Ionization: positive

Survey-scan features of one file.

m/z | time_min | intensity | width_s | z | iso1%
102.015 | 0.07 | 3.5e1 | 13 | - | -
145.928 | 0.13 | 4.1e1 | 8 | - | -
158.002 | 0.31 | 6.1e1 | 13 | - | -
145.935 | 0.39 | 3.6e1 | 4 | - | -
186.959 | 0.47 | 4.5e1 | 31 | - | -
143.962 | 0.47 | 4.2e1 | 14 | - | -
118.943 | 0.47 | 3.2e1 | 16 | - | -
145.930 | 0.50 | 3.8e1 | 14 | - | -
135.947 | 0.52 | 3.1e1 | 31 | - | -
118.943 | 0.53 | 3.1e1 | 11 | - | -
145.933 | 0.58 | 3.0e1 | 6 | - | -
158.004 | 0.58 | 6.9e1 | 31 | - | -
130.968 | 0.61 | 7.2e1 | 16 | - | -
102.013 | 0.61 | 3.4e1 | 6 | - | -
186.958 | 0.65 | 3.2e1 | 5 | - | -
117.935 | 0.66 | 3.7e1 | 3 | - | -
112.113 | 0.67 | 6.0e1 | 3 | - | -
143.961 | 0.68 | 3.9e1 | 11 | - | -
216.953 | 0.71 | 1.2e2 | 4 | - | -
296.946 | 0.71 | 6.9e1 | 4 | - | -
530.870 | 0.71 | 4.3e1 | 3 | - | -
630.855 | 0.71 | 3.1e1 | 3 | - | -
183.965 | 0.72 | 1.1e2 | 3 | - | -
410.924 | 0.72 | 1.1e2 | 3 | - | -
671.846 | 0.72 | 1.0e2 | 4 | - | -
572.838 | 0.72 | 1.0e2 | 3 | - | -
383.928 | 0.72 | 9.0e1 | 3 | - | -
411.922 | 0.72 | 8.4e1 | 3 | - | -
412.924 | 0.72 | 7.8e1 | 3 | - | -
100.026 | 0.72 | 7.7e1 | 4 | - | -
263.935 | 0.72 | 7.6e1 | 4 | - | -
524.905 | 0.72 | 7.3e1 | 4 | - | -
123.042 | 0.72 | 7.1e1 | 4 | - | -
284.927 | 0.72 | 6.8e1 | 4 | 1 | 27
110.267 | 0.72 | 5.5e1 | 3 | - | -
238.887 | 0.72 | 5.2e1 | 4 | - | -
105.005 | 0.72 | 5.1e1 | 4 | - | -
269.953 | 0.72 | 4.9e1 | 4 | - | -
149.956 | 0.72 | 4.8e1 | 4 | - | -
628.862 | 0.72 | 4.7e1 | 3 | - | -
527.902 | 0.72 | 4.3e1 | 3 | - | -
110.313 | 0.72 | 4.2e1 | 3 | - | -
298.948 | 0.72 | 4.0e1 | 4 | - | -
115.990 | 0.72 | 3.7e1 | 3 | - | -
184.963 | 0.73 | 1.2e2 | 3 | - | -
400.906 | 0.73 | 1.1e2 | 4 | - | -
399.904 | 0.73 | 8.8e1 | 3 | - | -
270.945 | 0.73 | 6.8e1 | 4 | - | -
526.903 | 0.73 | 6.3e1 | 4 | - | -
385.919 | 0.73 | 6.2e1 | 4 | - | -
133.001 | 0.73 | 6.0e1 | 4 | - | -
222.911 | 0.73 | 5.7e1 | 3 | - | -
265.932 | 0.73 | 4.8e1 | 3 | - | -
446.870 | 0.73 | 3.9e1 | 3 | - | -
901.801 | 0.73 | 3.8e1 | 3 | 1 | 76
899.799 | 0.73 | 3.7e1 | 3 | - | -
116.989 | 0.73 | 3.0e1 | 3 | - | -
344.875 | 0.74 | 5.3e1 | 3 | - | -
129.024 | 0.74 | 4.5e1 | 4 | - | -
687.823 | 0.74 | 4.4e1 | 3 | - | -
230.894 | 0.74 | 4.0e1 | 5 | - | -
224.907 | 0.74 | 3.1e1 | 4 | - | -
1474.284 | 0.79 | 1.1e2 | 2 | - | -
1144.414 | 0.79 | 1.1e2 | 2 | - | -
376.811 | 0.79 | 1.2e2 | 2 | - | -
207.895 | 0.79 | 1.0e2 | 3 | - | -
545.743 | 0.79 | 9.9e1 | 2 | - | -
717.613 | 0.83 | 1.1e2 | 2 | - | -
105.113 | 0.85 | 1.1e2 | 4 | - | -
104.358 | 0.85 | 8.6e1 | 2 | - | -
102.056 | 0.86 | 1.0e2 | 3 | - | -
159.077 | 0.87 | 9.7e1 | 4 | - | -
219.026 | 0.88 | 8.7e1 | 4 | - | -
214.062 | 0.88 | 6.7e1 | 4 | - | -
298.991 | 0.88 | 3.4e1 | 4 | - | -
605.019 | 0.90 | 4.7e1 | 5 | - | -
174.896 | 0.90 | 7.4e1 | 6 | - | -
605.027 | 0.90 | 5.3e1 | 8 | - | -
191.104 | 0.90 | 5.0e1 | 3 | - | -
302.027 | 0.91 | 8.9e1 | 2 | - | -
246.062 | 0.91 | 5.6e1 | 3 | - | -
323.075 | 0.92 | 1.2e2 | 3 | - | -
860.126 | 0.92 | 4.7e1 | 3 | - | -
519.006 | 0.92 | 3.8e1 | 4 | - | -
476.163 | 0.93 | 1.2e2 | 3 | 1 | 22
115.040 | 0.93 | 5.7e1 | 4 | - | -
134.045 | 0.93 | 4.9e1 | 4 | - | -
683.149 | 0.93 | 4.8e1 | 3 | - | -
282.054 | 0.93 | 4.7e1 | 4 | - | -
157.015 | 0.93 | 4.6e1 | 5 | - | -
953.231 | 0.93 | 3.7e1 | 3 | - | -
177.042 | 0.94 | 1.0e2 | 2 | - | -
163.062 | 0.94 | 8.9e1 | 2 | - | -
249.039 | 0.94 | 6.9e1 | 3 | - | -
788.105 | 0.94 | 5.9e1 | 3 | - | -
189.040 | 0.94 | 5.3e1 | 3 | - | -
106.050 | 0.94 | 4.9e1 | 3 | - | -
133.057 | 0.94 | 4.8e1 | 5 | - | -
258.111 | 0.94 | 4.7e1 | 3 | - | -
810.091 | 0.94 | 4.3e1 | 6 | - | -
513.126 | 0.94 | 3.5e1 | 4 | - | -
129.018 | 0.94 | 3.4e1 | 5 | - | -
332.556 | 0.94 | 3.1e1 | 2 | - | -
365.105 | 0.95 | 1.2e2 | 4 | - | -
495.019 | 0.95 | 5.6e1 | 3 | - | -
396.043 | 0.95 | 4.9e1 | 3 | - | -
264.022 | 0.95 | 4.4e1 | 6 | - | -
542.066 | 0.95 | 4.4e1 | 4 | - | -
351.069 | 0.95 | 3.8e1 | 3 | - | -
702.075 | 0.96 | 4.6e1 | 4 | - | -
405.016 | 0.96 | 3.1e1 | 3 | - | -
275.991 | 0.96 | 3.1e1 | 9 | - | -
130.087 | 0.96 | 3.6e1 | 6 | - | -
603.090 | 0.96 | 3.1e1 | 3 | - | -
575.066 | 0.97 | 3.1e1 | 4 | - | -
892.974 | 0.98 | 3.3e1 | 5 | - | -
277.030 | 0.99 | 8.0e1 | 7 | - | -
230.992 | 0.99 | 6.4e1 | 15 | - | -
870.987 | 1.00 | 3.3e1 | 7 | 1 | 60
118.086 | 1.01 | 9.1e1 | 5 | - | -
650.015 | 1.02 | 4.2e1 | 18 | - | -
350.054 | 1.03 | 5.8e1 | 5 | - | -
495.014 | 1.03 | 3.7e1 | 7 | - | -
363.005 | 1.10 | 4.5e1 | 7 | - | -
128.952 | 1.12 | 3.1e1 | 13 | - | -
350.049 | 1.12 | 4.3e1 | 9 | - | -
130.041 | 1.18 | 1.0e2 | 9 | - | -
318.039 | 1.18 | 4.8e1 | 10 | - | -
349.054 | 1.18 | 3.4e1 | 7 | - | -
148.044 | 1.20 | 7.0e1 | 5 | - | -
318.044 | 1.20 | 5.3e1 | 11 | - | -
620.009 | 1.21 | 5.8e1 | 6 | - | -
141.018 | 1.21 | 5.6e1 | 5 | - | -
363.011 | 1.21 | 5.4e1 | 16 | - | -
735.085 | 1.21 | 4.7e1 | 8 | - | -
177.040 | 1.22 | 6.1e1 | 4 | - | -
158.960 | 1.22 | 4.3e1 | 10 | - | -
128.954 | 1.22 | 3.3e1 | 5 | - | -
386.941 | 1.28 | 4.1e1 | 4 | - | -
189.039 | 1.30 | 3.3e1 | 11 | - | -
277.030 | 1.31 | 7.3e1 | 7 | - | -
115.041 | 1.31 | 3.5e1 | 6 | - | -
146.094 | 1.31 | 3.3e1 | 4 | - | -
130.089 | 1.32 | 8.1e1 | 4 | - | -
302.131 | 1.32 | 5.8e1 | 3 | - | -
233.059 | 1.33 | 4.8e1 | 3 | - | -
124.041 | 1.33 | 4.0e1 | 3 | - | -
334.004 | 1.33 | 3.3e1 | 13 | - | -
870.972 | 1.34 | 3.1e1 | 4 | - | -
443.971 | 1.35 | 6.5e1 | 13 | - | -
128.953 | 1.35 | 3.7e1 | 11 | - | -
141.960 | 1.38 | 1.2e2 | 37 | - | -
292.087 | 1.38 | 6.4e1 | 22 | - | -
277.033 | 1.40 | 4.7e1 | 7 | - | -
386.941 | 1.40 | 4.3e1 | 5 | - | -
130.968 | 1.41 | 3.1e1 | 24 | - | -
133.032 | 1.43 | 7.7e1 | 5 | - | -
346.045 | 1.44 | 3.7e1 | 11 | - | -
104.053 | 1.44 | 3.0e1 | 4 | - | -
362.006 | 1.44 | 3.0e1 | 5 | - | -
294.100 | 1.45 | 5.9e1 | 23 | - | -
340.081 | 1.45 | 1.0e2 | 4 | - | -
361.010 | 1.45 | 3.4e1 | 8 | - | -
615.177 | 1.46 | 7.7e1 | 5 | 1 | 27
314.946 | 1.46 | 4.3e1 | 8 | - | -
251.067 | 1.47 | 1.1e2 | 6 | - | -
1140.113 | 1.47 | 9.5e1 | 6 | 1 | 68
751.061 | 1.47 | 8.8e1 | 8 | - | -
750.051 | 1.47 | 8.6e1 | 7 | - | -
290.080 | 1.47 | 3.4e1 | 7 | - | -
976.213 | 1.47 | 3.2e1 | 6 | - | -
308.518 | 1.48 | 1.2e2 | 3 | - | -
251.071 | 1.48 | 9.7e1 | 7 | - | -
1053.174 | 1.48 | 8.6e1 | 3 | - | -
428.020 | 1.48 | 8.1e1 | 4 | - | -
387.947 | 1.48 | 7.9e1 | 5 | - | -
974.221 | 1.48 | 7.8e1 | 5 | - | -
308.596 | 1.48 | 7.7e1 | 3 | - | -
443.975 | 1.48 | 7.2e1 | 6 | - | -
721.092 | 1.48 | 4.7e1 | 8 | - | -
291.069 | 1.48 | 4.3e1 | 5 | - | -
524.059 | 1.48 | 3.9e1 | 5 | - | -
123.056 | 1.48 | 3.1e1 | 4 | - | -
363.004 | 1.49 | 9.1e1 | 6 | - | -
1139.104 | 1.49 | 7.8e1 | 4 | - | -
364.014 | 1.49 | 3.2e1 | 6 | - | -
705.086 | 1.49 | 3.1e1 | 11 | - | -
330.120 | 1.49 | 3.1e1 | 6 | - | -
387.947 | 1.50 | 7.9e1 | 5 | - | -
158.961 | 1.50 | 5.7e1 | 4 | - | -
139.006 | 1.54 | 4.3e1 | 4 | - | -
636.008 | 1.54 | 3.9e1 | 4 | - | -
129.018 | 1.54 | 3.9e1 | 5 | - | -
606.031 | 1.55 | 5.0e1 | 6 | - | -
357.986 | 1.55 | 4.6e1 | 4 | - | -
318.039 | 1.56 | 7.7e1 | 6 | - | -
158.002 | 1.56 | 3.4e1 | 6 | - | -
869.970 | 1.57 | 5.2e1 | 8 | - | -
693.081 | 1.57 | 4.5e1 | 8 | - | -
390.054 | 1.58 | 9.1e1 | 8 | - | -
669.136 | 1.58 | 6.2e1 | 6 | 1 | 40
332.997 | 1.58 | 6.1e1 | 6 | - | -
722.052 | 1.58 | 5.3e1 | 6 | - | -
707.084 | 1.58 | 3.4e1 | 6 | - | -
149.048 | 1.58 | 3.0e1 | 4 | - | -
820.044 | 1.58 | 3.0e1 | 8 | - | -
870.982 | 1.59 | 7.6e1 | 10 | - | -
723.057 | 1.59 | 6.9e1 | 6 | - | -
669.125 | 1.59 | 6.8e1 | 4 | 1 | 22
280.086 | 1.59 | 6.7e1 | 8 | - | -
752.056 | 1.59 | 5.7e1 | 8 | - | -
312.096 | 1.59 | 3.5e1 | 3 | - | -
442.971 | 1.59 | 3.3e1 | 3 | - | -
834.029 | 1.59 | 3.2e1 | 6 | - | -
854.037 | 1.59 | 3.0e1 | 4 | - | -
849.046 | 1.60 | 8.7e1 | 8 | - | -
314.950 | 1.60 | 6.5e1 | 10 | - | -
753.070 | 1.60 | 5.3e1 | 15 | - | -
832.017 | 1.60 | 5.0e1 | 8 | - | -
350.047 | 1.60 | 3.8e1 | 11 | - | -
372.038 | 1.60 | 3.5e1 | 5 | 1 | 24
735.058 | 1.61 | 8.9e1 | 8 | 1 | 28
803.059 | 1.61 | 8.7e1 | 7 | 1 | 34
699.148 | 1.61 | 8.2e1 | 7 | - | -
427.989 | 1.61 | 7.2e1 | 6 | - | -
445.968 | 1.61 | 5.2e1 | 10 | - | -
349.057 | 1.61 | 4.4e1 | 11 | - | -
669.970 | 1.61 | 3.3e1 | 6 | - | -
332.073 | 1.61 | 3.0e1 | 5 | - | -
387.944 | 1.62 | 9.3e1 | 11 | 1 | 31
833.024 | 1.62 | 8.3e1 | 7 | - | -
835.024 | 1.62 | 3.9e1 | 8 | 1 | 45
590.001 | 1.62 | 3.7e1 | 3 | - | -
363.006 | 1.62 | 1.2e2 | 7 | - | -
386.939 | 1.64 | 8.9e1 | 10 | - | -
211.967 | 1.66 | 6.9e1 | 5 | - | -
228.003 | 1.67 | 3.4e1 | 4 | - | -
326.969 | 1.67 | 7.0e1 | 5 | - | -
211.964 | 1.68 | 9.4e1 | 4 | - | -
228.967 | 1.68 | 7.9e1 | 5 | - | -
143.963 | 1.69 | 3.0e1 | 8 | - | -
130.050 | 1.78 | 5.6e1 | 12 | - | -
128.952 | 1.80 | 5.7e1 | 22 | - | -
186.959 | 1.82 | 3.7e1 | 6 | - | -
322.109 | 1.84 | 5.5e1 | 2 | - | -
130.969 | 1.86 | 6.5e1 | 10 | - | -
482.112 | 1.86 | 3.2e1 | 5 | - | -
312.129 | 1.87 | 7.1e1 | 3 | - | -
613.162 | 1.88 | 1.1e2 | 4 | - | -
308.086 | 1.88 | 9.4e1 | 6 | - | -
101.023 | 1.88 | 4.5e1 | 4 | - | -
145.931 | 1.88 | 3.1e1 | 7 | - | -
165.056 | 1.89 | 1.1e2 | 4 | - | -
484.117 | 1.89 | 8.6e1 | 5 | - | -
136.077 | 1.89 | 5.3e1 | 4 | - | -
355.076 | 1.89 | 4.9e1 | 5 | - | -
166.075 | 1.91 | 5.4e1 | 3 | - | -
130.009 | 1.91 | 3.9e1 | 20 | - | -
170.048 | 1.91 | 3.4e1 | 3 | - | -
414.163 | 1.95 | 4.0e1 | 3 | - | -
265.084 | 1.97 | 8.2e1 | 3 | - | -
210.062 | 1.97 | 7.0e1 | 4 | - | -
372.110 | 1.98 | 7.7e1 | 3 | 1 | 24
186.956 | 1.98 | 4.7e1 | 5 | - | -
425.028 | 1.98 | 4.6e1 | 3 | - | -
176.039 | 1.98 | 3.4e1 | 3 | - | -
160.079 | 1.98 | 3.1e1 | 3 | - | -
122.070 | 2.00 | 4.2e1 | 4 | - | -
138.091 | 2.01 | 6.2e1 | 4 | - | -
147.050 | 2.04 | 3.4e1 | 3 | - | -
152.060 | 2.05 | 3.3e1 | 2 | - | -
162.060 | 2.07 | 6.5e1 | 4 | - | -
377.022 | 2.07 | 5.8e1 | 3 | - | -
130.968 | 2.08 | 7.0e1 | 20 | - | -
140.036 | 2.08 | 5.9e1 | 4 | - | -
377.030 | 2.08 | 4.9e1 | 4 | - | -
102.128 | 2.08 | 4.3e1 | 3 | - | -
144.051 | 2.08 | 3.1e1 | 3 | - | -
130.008 | 2.09 | 3.0e1 | 10 | - | -
128.954 | 2.11 | 5.8e1 | 6 | - | -
356.131 | 2.11 | 3.1e1 | 3 | - | -
186.958 | 2.13 | 5.4e1 | 20 | - | -
158.004 | 2.16 | 7.4e1 | 30 | - | -
186.960 | 2.17 | 5.2e1 | 7 | - | -
111.020 | 2.17 | 3.2e1 | 9 | - | -
128.953 | 2.18 | 5.2e1 | 3 | - | -
229.156 | 2.18 | 3.3e1 | 3 | - | -
458.962 | 2.22 | 3.3e1 | 6 | - | -
720.066 | 2.22 | 1.1e2 | 5 | - | -
590.028 | 2.23 | 1.1e2 | 5 | - | -
693.110 | 2.23 | 3.7e1 | 5 | - | -
1546.158 | 2.23 | 3.6e1 | 3 | - | -
380.999 | 2.23 | 3.3e1 | 5 | - | -
591.042 | 2.23 | 3.0e1 | 4 | - | -
1144.128 | 2.24 | 9.7e1 | 4 | - | -
132.330 | 2.24 | 9.6e1 | 3 | - | -
705.110 | 2.24 | 9.5e1 | 5 | 1 | 32
1120.167 | 2.24 | 9.4e1 | 3 | 1 | 41
1093.123 | 2.24 | 9.3e1 | 4 | - | -
1413.265 | 2.24 | 9.0e1 | 3 | 1 | 60
1467.190 | 2.24 | 7.5e1 | 3 | - | -
931.066 | 2.24 | 7.5e1 | 4 | - | -
961.247 | 2.24 | 7.1e1 | 3 | 1 | 56
1493.225 | 2.24 | 6.0e1 | 3 | - | -
1224.158 | 2.24 | 5.2e1 | 3 | - | -
1469.171 | 2.24 | 5.0e1 | 4 | - | -
764.136 | 2.24 | 4.8e1 | 3 | - | -
1137.195 | 2.24 | 4.6e1 | 3 | - | -
132.381 | 2.24 | 4.5e1 | 3 | - | -
1466.187 | 2.24 | 4.5e1 | 4 | - | -
1510.242 | 2.24 | 4.4e1 | 3 | - | -
1146.130 | 2.24 | 3.9e1 | 3 | - | -
276.091 | 2.24 | 3.8e1 | 4 | - | -
785.074 | 2.24 | 3.6e1 | 4 | - | -
1065.195 | 2.24 | 3.3e1 | 4 | - | -
456.159 | 2.24 | 3.2e1 | 3 | - | -
1064.175 | 2.25 | 6.8e1 | 4 | 1 | 53
1098.128 | 2.25 | 5.5e1 | 4 | - | -
145.052 | 2.25 | 5.3e1 | 5 | - | -
478.053 | 2.25 | 3.6e1 | 6 | - | -
1225.183 | 2.25 | 3.5e1 | 3 | - | -
412.010 | 2.26 | 5.0e1 | 4 | - | -
851.113 | 2.26 | 4.7e1 | 4 | - | -
1043.198 | 2.26 | 3.4e1 | 4 | - | -
590.036 | 2.27 | 9.5e1 | 4 | - | -
350.021 | 2.27 | 4.0e1 | 4 | - | -
349.019 | 2.27 | 3.8e1 | 4 | - | -
426.972 | 2.27 | 5.8e1 | 7 | - | -
318.059 | 2.28 | 9.9e1 | 7 | 1 | 27
140.050 | 2.29 | 3.0e1 | 2 | - | -
111.022 | 2.33 | 3.3e1 | 5 | - | -
178.127 | 2.34 | 7.8e1 | 3 | - | -
102.015 | 2.34 | 3.7e1 | 6 | - | -
146.062 | 2.36 | 1.2e2 | 3 | - | -
174.094 | 2.36 | 7.4e1 | 2 | - | -
111.020 | 2.36 | 3.2e1 | 5 | - | -
163.042 | 2.41 | 4.5e1 | 4 | - | -
303.992 | 2.43 | 1.1e2 | 3 | - | -
192.065 | 2.43 | 9.0e1 | 2 | - | -
360.131 | 2.43 | 8.8e1 | 2 | - | -
381.062 | 2.43 | 8.5e1 | 4 | - | -
397.024 | 2.43 | 7.8e1 | 4 | - | -
367.066 | 2.43 | 5.0e1 | 4 | - | -
135.048 | 2.43 | 3.4e1 | 3 | - | -
117.037 | 2.44 | 7.3e1 | 3 | - | -
709.168 | 2.44 | 6.1e1 | 3 | - | -
197.045 | 2.44 | 4.4e1 | 5 | - | -
125.025 | 2.44 | 6.5e1 | 3 | - | -
138.054 | 2.45 | 8.1e1 | 2 | - | -
358.003 | 2.45 | 7.4e1 | 2 | - | -
141.960 | 2.46 | 1.0e2 | 39 | - | -
130.968 | 2.47 | 8.2e1 | 23 | - | -
320.020 | 2.49 | 4.0e1 | 2 | - | -
327.049 | 2.52 | 6.2e1 | 3 | - | -
109.030 | 2.52 | 3.4e1 | 2 | - | -
127.040 | 2.53 | 9.5e1 | 3 | - | -
342.010 | 2.53 | 4.1e1 | 3 | - | -
320.132 | 2.53 | 3.0e1 | 2 | - | -
485.212 | 2.56 | 6.8e1 | 3 | - | -
149.060 | 2.56 | 4.3e1 | 3 | - | -
167.091 | 2.57 | 1.1e2 | 3 | - | -
121.085 | 2.57 | 8.9e1 | 3 | - | -
365.191 | 2.63 | 3.3e1 | 7 | - | -
158.083 | 2.64 | 1.1e2 | 5 | - | -
358.090 | 2.64 | 7.2e1 | 4 | - | -
195.125 | 2.65 | 4.6e1 | 4 | - | -
342.116 | 2.65 | 3.6e1 | 5 | - | -
384.111 | 2.66 | 1.0e2 | 4 | - | -
102.015 | 2.66 | 3.6e1 | 15 | - | -
162.057 | 2.67 | 6.2e1 | 3 | - | -
186.956 | 2.68 | 6.2e1 | 6 | - | -
228.050 | 2.74 | 3.3e1 | 3 | - | -
282.979 | 2.75 | 5.7e1 | 4 | - | -
186.958 | 2.78 | 6.0e1 | 22 | - | -
504.059 | 2.82 | 4.2e1 | 3 | - | -
174.969 | 2.82 | 3.8e1 | 4 | - | -
438.096 | 2.82 | 3.0e1 | 2 | - | -
367.123 | 2.83 | 7.0e1 | 3 | - | -
170.101 | 2.83 | 6.2e1 | 4 | - | -
220.085 | 2.83 | 4.8e1 | 3 | - | -
793.107 | 2.83 | 4.1e1 | 3 | - | -
111.020 | 2.87 | 3.4e1 | 16 | - | -
355.110 | 2.88 | 4.1e1 | 4 | - | -
186.960 | 2.89 | 5.9e1 | 6 | - | -
154.991 | 2.90 | 3.1e1 | 4 | - | -
332.075 | 2.93 | 1.0e2 | 3 | - | -
695.186 | 2.93 | 7.3e1 | 2 | - | -
344.030 | 2.93 | 6.6e1 | 2 | - | -
483.026 | 2.93 | 4.4e1 | 4 | - | -
148.062 | 2.93 | 3.1e1 | 3 | - | -
130.009 | 2.96 | 5.4e1 | 44 | - | -
285.998 | 2.98 | 3.6e1 | 3 | - | -
239.149 | 3.02 | 5.6e1 | 2 | - | -
141.960 | 3.03 | 9.2e1 | 18 | - | -
298.097 | 3.06 | 9.6e1 | 3 | - | -
446.019 | 3.08 | 7.3e1 | 3 | - | -
475.986 | 3.08 | 6.9e1 | 3 | - | -
324.099 | 3.08 | 6.0e1 | 3 | - | -
477.987 | 3.08 | 3.8e1 | 3 | - | -
196.047 | 3.08 | 3.5e1 | 4 | - | -
